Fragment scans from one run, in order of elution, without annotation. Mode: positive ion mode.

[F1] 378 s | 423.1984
# m/z|Intensität
121.068|98
126.110|58
133.085|56
143.049|63
157.101|67
160.996|72
162.974|67
171.105|59
177.130|58
180.987|152
184.072|53
224.063|53
227.195|146
237.047|97
238.042|63
245.188|79
249.183|59
265.210|60
279.231|51
287.142|56
297.210|51
321.212|63
335.193|58
349.169|74
367.191|51
398.337|61
407.342|54
423.195|999

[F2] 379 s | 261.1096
# m/z|Intensität
160.993|29
163.112|104
178.990|88
185.107|34
191.181|65
244.025|34
261.108|999

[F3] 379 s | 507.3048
# m/z|Intensität
105.034|330
121.057|243
133.087|776
134.088|182
152.064|187
165.094|348
175.101|213
177.064|166
177.108|574
179.120|246
191.131|169
207.140|259
209.126|225
211.175|195
221.128|282
227.181|210
247.202|371
247.223|166
251.086|197
271.147|218
291.223|528
333.221|166
415.178|187
447.258|172
471.351|225
504.787|184
505.289|292
507.301|999

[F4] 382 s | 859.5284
# m/z|Intensität
95.069|34
133.084|54
172.124|31
231.087|29
233.076|26
279.134|37
296.231|33
321.205|28
325.208|26
344.211|28
361.250|31
375.158|26
463.280|27
466.265|25
471.304|25
483.352|41
504.214|30
523.269|59
545.253|36
555.392|26
655.337|41
667.332|27
769.499|26
813.464|35
824.622|26
827.432|35
857.521|38
859.534|999

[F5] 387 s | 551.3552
# m/z|Intensität
89.060|50
97.094|25
121.070|25
133.084|74
134.087|47
149.059|45
165.029|26
177.114|65
217.103|26
229.142|27
232.121|30
259.109|41
265.168|37
317.253|28
338.089|27
364.216|25
365.135|41
371.231|49
377.210|30
395.253|53
419.177|27
455.293|28
465.258|37
531.379|37
548.370|75
549.306|54
549.361|55
551.357|999

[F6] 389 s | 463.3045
# m/z|Intensität
85.092|36
89.026|36
89.060|62
117.091|57
128.147|41
133.085|110
155.100|49
161.118|42
163.080|45
177.113|68
183.205|40
193.160|34
221.131|88
245.203|35
277.095|41
283.165|144
283.238|49
289.161|35
305.147|54
313.276|44
317.237|40
355.290|40
370.282|35
377.204|40
415.224|34
444.347|56
461.284|35
463.303|999

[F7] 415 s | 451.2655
# m/z|Intensität
95.083|52
99.046|34
140.068|50
143.070|36
151.114|50
163.073|35
171.106|34
180.146|34
195.118|48
201.164|28
225.134|36
257.176|44
261.226|32
275.154|37
287.172|28
289.216|30
325.210|40
354.323|34
373.233|35
394.337|33
409.106|34
415.227|33
415.335|51
425.128|34
433.338|72
436.372|28
449.274|85
451.264|999

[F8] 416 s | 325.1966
# m/z|Intensität
91.061|27
95.038|32
109.075|44
137.131|42
138.984|24
155.104|24
165.122|20
169.118|29
169.149|37
186.221|27
188.147|26
195.134|34
201.167|28
224.059|19
231.005|29
234.222|26
268.202|24
269.143|27
277.079|40
279.275|37
283.248|22
289.245|32
292.215|26
307.268|165
308.269|20
309.269|27
323.232|23
325.194|999

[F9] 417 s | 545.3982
# m/z|Intensität
147.120|22
201.149|20
209.011|26
221.115|26
233.065|32
237.060|21
245.130|24
263.047|26
266.118|33
267.127|25
285.121|28
329.202|21
337.100|175
337.179|21
338.108|55
344.262|27
345.165|23
361.230|24
371.163|28
374.175|25
425.099|25
431.227|23
447.252|23
451.205|22
488.284|28
512.381|20
542.502|30
545.399|999

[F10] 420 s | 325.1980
# m/z|Intensität
139.023|21
185.145|26
195.139|32
199.173|17
208.108|20
265.247|12
287.228|23
299.114|10
307.261|43
314.873|21
323.237|8
325.198|999

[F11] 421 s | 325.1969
# m/z|Intensität
113.058|22
129.842|7
155.009|26
184.207|22
186.220|12
187.226|33
209.147|15
247.241|31
251.186|16
287.280|17
296.089|17
297.062|17
305.257|17
307.035|15
307.185|13
307.252|6
323.120|12
323.233|25
325.197|999

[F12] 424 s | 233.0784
# m/z|Intensität
211.124|71
233.076|999

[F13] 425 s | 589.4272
# m/z|Intensität
127.104|54
147.110|29
173.063|48
191.052|27
217.162|50
218.044|49
221.120|29
236.141|33
237.027|28
261.100|28
279.186|33
286.169|35
303.200|29
366.128|27
372.226|36
372.302|43
387.240|31
395.183|38
409.339|28
410.340|32
411.340|50
427.297|33
428.303|27
429.329|29
456.248|39
572.383|40
582.910|27
589.427|999

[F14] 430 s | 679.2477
# m/z|Intensität
86.058|22
105.037|21
175.097|31
211.076|26
227.106|38
234.145|22
271.252|22
287.135|24
301.185|26
307.187|22
337.009|30
337.105|584
338.113|82
339.103|31
351.254|23
365.035|35
365.055|32
365.135|999
365.261|33
366.062|29
366.134|234
367.136|83
368.126|23
368.153|30
430.769|24
553.295|31
677.224|28
677.466|73

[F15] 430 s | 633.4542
# m/z|Intensität
173.129|41
217.124|36
231.036|41
262.118|54
303.160|48
319.186|50
333.278|44
341.174|55
389.308|33
404.272|33
411.331|32
411.368|63
412.353|33
429.378|38
441.339|77
449.293|62
461.230|54
475.351|28
492.306|38
543.347|31
571.383|50
595.351|64
596.286|31
630.342|30
630.426|39
631.357|43
631.416|66
633.451|999

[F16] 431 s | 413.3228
# m/z|Intensität
110.102|35
118.088|9
157.092|16
163.059|46
168.098|38
226.900|43
244.214|18
249.111|22
258.194|11
279.238|41
280.221|25
297.242|30
300.257|16
300.279|27
308.769|12
327.217|21
327.265|40
332.164|16
339.304|18
353.259|30
369.344|26
377.291|22
395.369|36
398.346|31
411.167|24
411.293|81
411.357|186
413.321|999

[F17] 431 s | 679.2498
# m/z|Intensität
337.103|294
338.100|53
365.134|999
366.138|161
367.127|25
676.473|35
677.234|46
677.424|59
677.473|73

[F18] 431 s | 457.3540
# m/z|Intensität
95.083|61
97.104|82
109.100|78
147.127|90
163.147|88
182.082|63
189.117|80
194.133|63
213.113|64
217.165|64
243.122|78
245.157|68
261.118|90
307.260|63
341.264|61
358.196|63
364.322|66
375.310|64
406.311|80
409.330|79
410.342|78
421.244|62
421.364|106
439.369|74
440.356|118
455.294|84
455.329|69
457.350|999

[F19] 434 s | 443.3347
# m/z|Intensität
98.064|79
107.086|101
131.083|105
163.109|77
173.098|107
175.142|94
179.037|107
179.066|212
180.072|99
191.117|72
211.097|181
219.120|77
233.073|250
250.204|90
259.035|107
263.195|105
269.225|87
273.012|87
285.176|77
313.209|109
333.004|85
333.115|72
349.164|74
425.165|88
427.336|127
441.316|197
441.345|118
443.341|999

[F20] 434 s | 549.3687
# m/z|Intensität
85.100|46
97.062|30
131.058|47
165.086|43
171.069|36
173.127|31
215.117|28
233.068|65
235.090|28
243.113|35
261.115|34
266.812|39
271.141|26
289.213|34
294.192|42
337.023|27
337.102|343
338.107|120
349.270|39
370.279|44
397.336|26
422.214|30
471.377|42
546.405|79
547.301|46
547.355|71
547.438|44
549.375|999

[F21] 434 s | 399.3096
# m/z|Intensität
83.056|131
117.059|219
152.062|117
161.094|175
161.129|175
163.034|134
187.016|91
187.110|137
190.147|123
195.142|175
219.129|120
247.242|96
311.280|55
311.309|111
312.303|184
316.158|73
337.098|93
353.239|76
361.217|67
379.327|146
380.310|108
382.385|146
397.263|140
397.298|242
397.342|126
399.308|999

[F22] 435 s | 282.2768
# m/z|Intensität
114.082|255
128.102|712
155.118|393
163.145|999
179.143|128
183.147|489
184.210|691
185.144|404
245.205|372
266.268|531

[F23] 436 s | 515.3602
# m/z|Intensität
145.119|43
175.090|41
184.067|32
187.092|44
195.104|32
197.186|37
215.037|33
245.130|32
262.142|32
263.255|38
269.058|39
286.228|37
295.220|42
299.250|50
305.183|44
309.233|41
313.159|52
318.053|37
365.157|37
372.271|34
439.250|33
441.217|32
443.310|32
467.385|36
495.323|39
498.364|43
513.364|121
515.356|999

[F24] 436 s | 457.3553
# m/z|Intensität
95.074|74
109.094|109
161.141|89
179.135|82
189.173|73
227.143|84
257.237|82
275.147|77
283.023|73
301.104|82
350.772|74
370.299|73
396.369|97
401.322|73
413.379|89
414.380|155
419.343|74
420.334|98
421.329|129
437.343|171
439.291|77
439.356|360
440.341|145
441.313|87
441.356|71
455.248|75
455.348|999
457.349|377

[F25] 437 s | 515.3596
# m/z|Intensität
185.135|59
191.101|46
193.122|49
211.135|56
227.079|56
230.130|61
249.148|55
255.007|113
275.118|78
307.265|54
309.188|49
311.053|56
317.199|88
337.256|55
367.329|67
373.304|55
390.154|65
395.211|51
463.237|58
480.337|59
482.318|51
484.343|47
500.429|51
512.364|64
512.412|56
513.269|128
513.369|266
515.356|999

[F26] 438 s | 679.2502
# m/z|Intensität
159.041|20
189.117|20
292.211|20
337.061|85
337.102|437
338.106|84
365.071|128
365.132|999
366.142|275
367.138|25
383.258|20
427.295|20
428.211|20
507.357|21
513.429|32
514.424|26
515.411|21
677.242|35
677.393|20
677.439|28
677.483|23

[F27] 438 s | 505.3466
# m/z|Intensität
85.029|58
101.045|71
107.085|65
126.101|61
127.098|80
131.094|65
133.089|119
173.119|89
176.087|61
207.135|72
211.165|89
212.091|95
247.203|79
251.235|68
267.169|53
290.217|83
297.055|50
297.821|57
345.219|102
431.020|66
443.326|53
463.305|75
501.274|47
502.271|79
502.382|999
503.318|102
503.381|410
505.343|877

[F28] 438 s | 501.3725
# m/z|Intensität
109.100|9
127.141|8
133.087|11
161.126|10
166.131|9
179.100|10
184.979|13
211.090|9
239.210|9
275.193|10
307.268|13
308.231|10
308.269|10
311.282|15
313.197|10
365.705|9
386.151|21
411.132|15
431.849|10
433.193|9
442.142|11
442.206|13
494.319|8
498.274|66
499.230|9
499.293|51
499.377|189
501.372|999

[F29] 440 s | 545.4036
# m/z|Intensität
123.041|107
133.077|211
165.122|112
169.025|145
171.132|99
185.049|139
233.087|145
245.067|118
264.080|122
271.263|107
281.069|185
285.184|105
315.239|112
321.178|97
337.059|118
337.109|999
337.207|116
338.030|105
338.104|185
349.190|97
370.233|156
383.275|116
385.360|139
399.299|101
419.120|114
527.353|116
543.327|228
545.398|881

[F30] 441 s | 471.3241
# m/z|Intensität
109.105|509
142.095|491
166.993|535
171.064|705
187.154|553
191.174|642
203.022|901
215.147|500
233.076|696
241.069|607
255.202|589
261.103|999
262.102|580
269.077|892
287.076|553
293.281|848
312.254|500
325.127|785
343.084|741
371.217|509
399.219|660
418.351|517
435.311|509
453.337|705
468.411|580
469.278|517
469.321|660
469.364|741

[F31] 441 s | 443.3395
# m/z|Intensität
82.076|66
124.898|97
159.111|71
161.057|74
167.101|66
171.111|70
175.150|82
184.079|84
191.144|71
203.119|82
225.109|68
227.126|65
233.057|68
238.223|72
265.128|66
287.202|91
315.055|75
316.238|65
317.258|74
371.168|101
425.287|87
426.325|91
427.297|65
427.342|154
441.164|67
441.315|229
441.394|75
443.340|999

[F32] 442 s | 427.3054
# m/z|Intensität
107.086|91
109.100|62
127.111|63
135.120|68
147.119|81
163.155|82
169.093|99
175.113|58
179.066|57
207.038|66
219.201|79
221.166|65
223.067|58
235.219|73
241.074|57
277.232|57
303.183|73
327.230|59
332.193|57
381.248|70
399.351|91
410.263|71
410.363|92
411.352|56
425.268|86
425.296|79
425.328|62
427.300|999

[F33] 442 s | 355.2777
# m/z|Intensität
99.054|81
107.048|116
177.879|35
199.148|110
241.760|58
253.235|134
283.219|75
305.265|81
331.299|209
350.320|54
353.258|56
353.345|93
355.277|999

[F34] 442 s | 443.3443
# m/z|Intensität
107.088|999
121.104|489
125.094|628
135.091|463
135.111|483
136.129|364
161.121|371
175.135|384
176.100|404
177.096|364
177.156|715
187.091|377
195.084|344
205.198|489
214.135|371
229.188|470
232.905|377
233.085|351
234.083|470
259.025|596
259.087|364
326.201|443
333.103|410
424.384|410
425.248|344
425.309|443
425.373|410
441.308|602

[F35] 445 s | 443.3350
# m/z|Intensität
91.051|586
93.070|504
95.083|405
121.085|429
125.057|537
127.112|553
151.080|561
151.102|578
165.125|512
171.110|553
175.142|405
183.123|561
189.096|438
204.178|421
233.221|553
248.235|702
263.220|553
265.260|438
273.180|578
277.255|487
299.187|504
312.195|578
325.276|644
345.274|504
379.270|454
390.305|446
425.361|999
441.321|694

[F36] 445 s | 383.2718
# m/z|Intensität
90.070|43
101.055|115
121.108|74
157.103|124
175.135|90
179.057|119
182.127|128
221.164|103
223.002|85
225.171|99
254.175|153
261.201|97
271.240|52
281.225|83
308.177|117
325.195|61
326.231|72
344.279|149
365.299|119
366.293|81
381.215|77
383.270|999

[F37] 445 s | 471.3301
# m/z|Intensität
119.091|380
132.106|519
154.120|569
164.113|419
199.156|599
210.124|599
214.005|400
217.105|460
217.158|400
221.148|560
229.024|729
231.132|569
244.136|660
259.087|779
261.100|909
264.151|370
307.201|469
327.266|380
385.270|419
395.317|460
397.307|410
450.350|400
453.367|400
454.351|469
454.373|460
455.341|530
468.758|519
469.346|999

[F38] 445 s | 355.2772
# m/z|Intensität
95.080|411
127.094|290
147.085|298
183.097|120
189.146|383
222.049|312
266.248|269
281.022|368
289.209|368
295.219|262
295.272|269
303.349|184
313.266|198
313.293|283
330.821|120
331.306|999
332.252|368
335.267|283
335.309|524
339.220|163
350.733|156

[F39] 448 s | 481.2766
# m/z|Intensität
95.076|42
161.135|50
180.144|24
191.132|31
197.132|29
203.156|35
206.113|32
237.189|26
263.198|28
293.199|40
329.247|24
351.313|29
396.969|39
400.280|22
425.155|31
425.217|64
426.212|19
431.352|26
444.367|21
458.953|21
461.364|31
462.328|25
463.320|29
466.413|26
479.253|40
479.351|37
479.456|34
481.269|999

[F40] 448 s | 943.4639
# m/z|Intensität
259.029|104
315.095|106
443.171|21
471.173|30
481.273|20
499.242|22
527.241|37
545.251|34
601.095|25
601.156|25
601.309|999
602.315|335
603.280|30
603.319|50

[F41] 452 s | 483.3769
# m/z|Intensität
83.088|152
90.066|158
109.088|138
137.098|172
140.124|220
197.121|163
211.124|118
219.042|183
247.085|146
278.197|191
291.203|115
301.213|124
305.146|146
311.217|115
312.318|121
325.194|138
331.191|163
336.294|149
341.211|220
395.271|113
438.360|121
445.375|135
449.345|144
465.395|160
467.349|115
481.337|208
481.370|563
483.374|999

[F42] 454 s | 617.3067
# m/z|Intensität
207.102|53
215.061|58
229.203|52
247.026|57
259.024|83
259.050|91
260.963|81
269.090|90
269.135|274
275.038|111
291.182|61
315.083|87
316.033|52
319.183|79
331.080|69
357.273|107
389.170|65
401.283|55
411.364|53
431.106|53
457.009|71
489.150|54
544.182|56
599.410|138
614.367|89
615.412|79
615.455|86
617.307|999

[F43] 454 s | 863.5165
# m/z|Intensität
97.074|514
97.105|685
142.156|523
168.096|475
177.110|504
188.077|475
227.179|552
236.160|523
260.977|571
305.207|523
346.228|523
357.255|618
368.318|894
371.324|818
400.300|523
401.302|495
429.276|542
443.196|504
445.310|827
499.330|742
519.318|571
533.347|533
545.230|552
547.249|580
627.415|904
845.564|990
861.589|999
861.649|694

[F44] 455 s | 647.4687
# m/z|Intensität
93.045|53
149.976|50
199.106|67
201.023|67
221.120|51
229.191|58
233.155|68
238.166|84
251.131|64
256.018|58
285.221|54
289.017|47
290.220|68
291.160|49
292.096|57
337.100|999
338.188|60
346.192|53
382.172|53
460.316|49
477.272|48
485.342|50
571.350|58
630.398|83
644.387|54
644.453|76
645.471|96
647.469|557

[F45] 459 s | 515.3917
# m/z|Intensität
95.080|34
99.047|47
99.121|32
159.113|28
173.041|25
176.073|32
200.008|38
203.136|28
203.160|27
214.091|38
232.079|32
237.021|26
244.106|26
245.105|32
257.241|25
295.055|30
297.227|34
303.186|32
312.992|27
363.177|35
383.287|38
404.240|31
416.240|25
453.345|29
479.351|30
497.360|30
513.344|81
515.390|999

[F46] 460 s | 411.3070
# m/z|Intensität
133.106|208
139.154|85
139.178|77
157.095|68
173.125|47
179.136|196
179.176|234
204.168|123
231.202|183
243.207|315
261.260|89
265.258|204
267.204|323
273.239|187
282.233|81
313.266|213
315.243|153
315.275|132
377.354|179
392.382|85
394.307|132
409.240|183
409.292|157
411.304|999

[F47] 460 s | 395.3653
# m/z|Intensität
105.072|94
119.082|85
125.136|117
141.092|117
145.100|171
146.096|94
147.116|85
151.109|148
157.100|106
159.119|99
185.120|101
187.100|89
201.135|120
203.165|71
215.175|75
217.200|85
221.229|90
237.166|146
247.237|157
255.206|146
267.270|85
312.271|70
329.280|71
340.277|101
351.285|89
393.329|82
393.357|176
395.360|999

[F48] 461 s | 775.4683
# m/z|Intensität
98.991|32
104.088|42
161.117|39
168.981|44
169.034|33
203.135|32
211.175|37
237.100|51
279.203|34
292.119|34
296.129|35
297.129|58
315.197|42
323.252|34
357.249|56
401.291|82
407.111|37
443.306|37
459.234|42
460.242|39
476.304|36
498.397|33
533.344|34
534.308|39
573.263|48
689.314|33
773.454|71
775.472|999

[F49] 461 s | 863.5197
# m/z|Intensität
143.099|62
156.092|72
173.226|57
193.126|71
227.104|71
233.128|63
235.119|97
244.011|59
256.180|63
275.100|62
281.171|52
297.237|52
301.104|52
319.195|53
401.286|160
402.300|81
441.228|52
459.201|61
483.371|58
546.284|61
551.317|109
627.468|52
744.449|67
859.546|75
861.098|65
861.538|74
861.620|65
863.515|999

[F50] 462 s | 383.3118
# m/z|Intensität
81.066|15
95.087|46
109.094|36
142.969|22
171.106|16
196.994|30
207.045|27
239.247|32
241.199|32
251.030|22
253.148|18
282.278|42
311.276|36
337.348|30
338.138|24
338.338|22
339.350|34
341.173|27
360.180|29
367.367|21
368.372|31
378.657|7
379.001|9
381.175|15
381.356|51
383.307|999

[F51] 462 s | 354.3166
# m/z|Intensität
97.096|472
109.092|389
131.087|518
155.093|796
165.160|389
183.162|601
214.168|481
235.794|333
253.203|351
310.208|472
310.289|601
313.280|259
317.302|509
319.289|314
331.256|361
331.306|999
332.301|592
338.329|389
349.313|213
352.221|361

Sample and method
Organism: Homo sapiens
Mass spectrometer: maXis
This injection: treatment: decomposition of donor body outdoors; clinical group: deceased; extract: 80% methanol; method: reverse phase C18, positive ESI, maXis II; material: skin swab
Dataset: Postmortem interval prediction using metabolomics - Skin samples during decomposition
